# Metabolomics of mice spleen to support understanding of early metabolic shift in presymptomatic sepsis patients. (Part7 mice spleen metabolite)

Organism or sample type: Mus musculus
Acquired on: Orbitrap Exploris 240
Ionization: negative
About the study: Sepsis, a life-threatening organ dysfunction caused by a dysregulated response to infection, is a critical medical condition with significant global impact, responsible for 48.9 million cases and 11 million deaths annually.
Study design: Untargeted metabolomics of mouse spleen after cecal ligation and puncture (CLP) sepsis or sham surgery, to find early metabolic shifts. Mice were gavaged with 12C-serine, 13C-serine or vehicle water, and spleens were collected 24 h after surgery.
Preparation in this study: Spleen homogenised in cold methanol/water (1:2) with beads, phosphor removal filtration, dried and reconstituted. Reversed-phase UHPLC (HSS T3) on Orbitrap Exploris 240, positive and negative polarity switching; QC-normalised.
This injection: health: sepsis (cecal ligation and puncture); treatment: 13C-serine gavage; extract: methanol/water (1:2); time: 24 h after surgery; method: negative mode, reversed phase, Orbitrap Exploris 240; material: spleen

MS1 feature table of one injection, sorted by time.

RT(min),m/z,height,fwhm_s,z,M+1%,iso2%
6.70,574.382,3.1e5,3,-,-,-
6.70,364.188,2.8e5,3,-,-,-
6.70,225.008,1.7e5,7,-,-,-
6.70,411.083,1.0e5,3,-,-,-
6.71,444.197,3.7e5,3,1,19,-
6.71,395.037,2.9e5,3,-,-,-
6.71,626.323,2.7e5,3,-,-,-
6.71,363.100,2.4e5,3,-,-,-
6.71,334.123,2.4e5,3,1,21,-
6.71,385.008,1.5e5,3,-,-,-
6.71,559.260,1.5e5,3,-,-,-
6.71,419.977,1.4e5,3,-,-,-
6.71,481.244,1.4e5,3,-,-,-
6.71,397.038,1.1e5,3,-,-,-
6.71,786.896,1.1e5,2,2,79,-
6.71,421.974,9.9e4,3,-,-,-
6.71,420.985,9.9e4,3,-,-,-
6.71,431.087,9.7e4,3,-,-,-
6.71,463.025,9.6e4,3,-,-,-
6.71,540.968,8.0e4,3,-,-,-
6.71,366.180,7.4e4,3,-,-,-
6.71,438.039,7.1e4,3,-,-,-
6.71,424.040,6.3e4,3,-,-,-
6.72,835.397,9.4e4,3,-,-,-
6.73,490.181,1.8e5,3,-,-,-
6.73,412.165,1.3e5,3,-,-,-
6.73,332.163,8.9e4,3,-,-,-
6.73,439.184,7.7e4,3,-,-,-
6.73,357.011,7.2e4,6,-,-,-
6.73,376.188,6.7e4,3,-,-,-
6.73,772.892,6.2e4,3,-,-,-
6.74,405.251,5.3e5,3,1,20,-
6.74,316.167,4.7e5,3,-,-,-
6.74,341.935,1.6e5,5,1,19,-
6.74,121.029,1.6e5,3,-,-,-
6.74,604.297,1.3e5,3,-,-,-
6.74,227.104,1.2e5,3,-,-,-
6.74,350.172,1.2e5,4,-,-,-
6.74,526.281,1.1e5,2,-,-,-
6.74,331.907,1.1e5,4,-,-,-
6.74,371.230,7.8e4,3,-,-,-
6.74,359.055,7.1e4,3,-,-,-
6.75,243.135,3.5e5,3,-,-,-
6.75,492.197,1.4e5,2,-,-,-
6.75,545.253,9.7e4,3,-,-,-
6.75,334.177,9.4e4,5,-,-,-
6.75,401.241,8.6e4,3,-,-,-
6.75,452.238,8.6e4,3,-,-,-
6.75,374.222,7.9e4,3,-,-,-
6.75,300.136,7.0e4,4,-,-,-
6.76,399.261,5.5e5,3,1,21,-
6.76,660.279,3.3e5,3,1,37,-
6.76,320.162,2.9e5,3,-,-,-
6.76,391.149,2.2e5,3,-,-,-
6.76,357.128,1.3e5,3,-,-,-
6.76,521.298,8.8e4,4,-,-,-
6.76,207.012,8.2e4,3,-,-,-
6.76,275.105,6.8e4,3,-,-,-
6.77,160.842,2.1e5,17,-,-,-
6.77,307.130,2.1e5,3,-,-,-
6.77,414.046,2.0e5,3,1,19,-
6.77,402.021,1.9e5,3,1,43,63
6.77,377.081,1.9e5,3,-,-,-
6.77,345.143,1.6e5,3,-,-,-
6.77,372.214,1.2e5,3,-,-,-
6.77,677.425,7.0e4,3,-,-,-
6.77,305.118,6.9e4,4,-,-,-
6.78,178.978,4.2e5,47,-,-,-
6.78,125.873,3.4e5,7,-,-,-
6.78,162.839,2.2e5,9,-,-,-
6.78,229.874,1.2e5,9,-,-,-
6.78,207.837,7.8e4,9,-,-,-
6.78,205.840,7.5e4,7,-,-,-
6.78,164.836,7.4e4,9,-,-,-
6.78,826.458,7.1e4,3,1,52,-
6.78,197.902,6.7e4,7,-,-,-
6.79,215.869,3.4e5,7,-,-,-
6.79,435.238,3.3e5,3,1,23,33
6.79,217.866,2.6e5,7,-,-,-
6.79,462.257,2.4e5,3,1,18,-
6.79,126.881,2.3e5,10,-,-,-
6.79,127.870,2.3e5,7,-,-,-
6.79,128.878,1.4e5,10,-,-,-
6.79,445.267,1.2e5,3,-,-,-
6.79,344.219,1.1e5,3,-,-,-
6.79,331.141,7.4e4,3,-,-,-
6.79,187.861,7.4e4,9,-,-,-
6.79,219.845,7.3e4,10,-,-,-
6.79,457.267,6.9e4,3,-,-,-
6.79,159.066,6.8e4,6,-,-,-
6.79,201.889,6.7e4,7,-,-,-
6.79,383.230,6.5e4,5,-,-,-
6.79,458.212,6.3e4,4,-,-,-
6.81,185.845,8.5e4,9,-,-,-
6.81,123.902,8.1e4,7,-,-,-
6.81,458.244,7.0e4,4,-,-,-
6.82,364.201,4.2e5,3,-,-,-
6.82,461.089,4.0e5,3,-,-,-
6.82,293.114,3.4e5,3,-,-,-
6.82,391.220,2.9e5,3,1,29,-
6.82,451.060,2.6e5,3,-,-,-
6.82,430.160,2.0e5,3,-,-,-
6.82,384.155,1.6e5,3,1,19,-
6.82,465.185,1.4e5,3,-,-,-
6.82,366.198,1.2e5,3,-,-,-
6.82,416.091,1.1e5,3,-,-,-
6.82,453.057,6.6e4,3,-,-,-
6.82,387.208,6.5e4,3,-,-,-
6.83,357.214,2.1e5,7,1,23,-
6.83,890.944,1.5e5,3,-,-,-
6.83,563.124,1.2e5,3,-,-,-
6.84,592.372,5.0e5,2,-,-,-
6.84,330.204,4.6e5,3,1,19,-
6.84,594.330,3.3e5,3,1,37,-
6.84,367.052,2.5e5,3,-,-,-
6.84,428.202,2.2e5,3,-,-,-
6.84,577.301,2.1e5,2,-,-,-
6.84,403.028,2.0e5,3,-,-,-
6.84,903.496,1.4e5,3,2,106,-
6.84,608.367,1.1e5,2,-,-,-
6.84,531.187,1.1e5,4,-,-,-
6.84,407.114,1.1e5,3,-,-,-
6.84,362.133,1.0e5,3,-,-,-
6.84,563.194,9.3e4,3,-,-,-
6.84,315.130,9.0e4,3,-,-,-
6.84,590.999,7.5e4,3,-,-,-
6.84,350.185,6.5e4,3,-,-,-
6.84,926.499,6.5e4,3,2,106,-
6.84,366.044,6.2e4,2,-,-,-
6.84,102.934,6.1e4,15,-,-,-
6.84,475.101,6.1e4,3,-,-,-
6.85,886.394,4.5e5,3,1,58,-
6.85,402.021,3.8e5,4,-,-,-
6.85,313.132,2.8e5,3,-,-,-
6.85,418.084,2.8e5,3,1,28,71
6.85,445.068,2.8e5,3,1,20,17
6.85,404.018,2.6e5,4,1,41,15
6.85,406.084,2.5e5,3,-,-,-
6.85,413.131,2.3e5,3,1,22,-
6.85,578.356,2.1e5,3,-,-,-
6.85,523.011,1.9e5,3,1,29,-
6.85,608.231,1.8e5,3,-,-,-
6.85,609.237,1.7e5,3,-,-,-
6.85,393.125,1.6e5,3,-,-,-
6.85,376.073,1.5e5,3,-,-,-
6.85,435.056,1.3e5,5,-,-,-
6.85,340.151,1.2e5,3,-,-,-
6.85,513.056,1.2e5,3,-,-,-
6.85,236.979,1.1e5,4,-,-,-
6.85,230.140,1.0e5,2,-,-,-
6.85,321.163,9.8e4,3,-,-,-
6.85,410.054,8.4e4,5,-,-,-
6.85,381.076,8.2e4,3,-,-,-
6.85,360.078,7.7e4,3,-,-,-
6.85,369.049,7.7e4,3,-,-,-
6.85,490.066,7.1e4,5,-,-,-
6.85,667.213,6.5e4,3,-,-,-
6.86,614.239,5.5e5,3,1,36,36
6.86,641.258,5.2e5,3,1,36,-
6.86,578.262,3.4e5,3,-,-,-
6.86,637.245,3.1e5,3,1,35,-
6.86,856.426,2.9e5,3,1,54,-
6.86,723.185,1.4e5,3,-,-,-
6.86,570.221,1.3e5,2,-,-,-
6.86,357.948,1.3e5,3,-,-,-
6.86,414.186,1.0e5,3,-,-,-
6.86,396.055,9.0e4,4,-,-,-
6.86,618.388,7.3e4,3,-,-,-
6.86,425.027,6.8e4,6,-,-,-
6.87,937.459,2.8e5,3,1,52,17
6.87,340.224,2.5e5,3,1,24,-
6.87,311.943,1.1e5,3,-,-,-
6.87,329.953,1.0e5,3,-,-,-
6.87,301.914,9.9e4,3,-,-,-
6.87,347.919,8.4e4,3,-,-,-
6.87,454.217,7.0e4,3,-,-,-
6.87,713.156,6.9e4,3,-,-,-
6.88,172.098,7.6e4,3,-,-,-
6.88,709.340,7.5e4,3,-,-,-
6.89,673.821,2.5e5,3,2,61,-
6.89,289.141,2.2e5,3,-,-,-
6.89,350.151,2.0e5,3,-,-,-
6.89,371.230,1.4e5,4,-,-,-
6.89,844.446,1.4e5,3,2,91,-
6.89,362.208,1.3e5,2,-,-,-
6.89,243.135,1.3e5,3,-,-,-
6.89,146.961,9.5e4,118,-,-,-
6.90,545.252,4.1e5,3,1,29,-
6.90,215.869,3.5e5,5,-,-,-
6.90,330.204,2.5e5,4,-,-,-
6.90,357.128,2.2e5,3,-,-,-
6.90,172.868,1.5e5,34,-,-,-
6.90,428.201,1.1e5,5,-,-,-
6.90,616.800,8.5e4,3,2,53,-
6.90,444.197,7.7e4,3,-,-,-
6.90,119.908,7.6e4,9,-,-,-
6.90,661.405,6.9e4,3,-,-,-
6.90,405.215,6.4e4,4,-,-,-
6.92,456.063,3.2e5,3,-,-,-
6.92,446.034,1.9e5,3,-,-,-
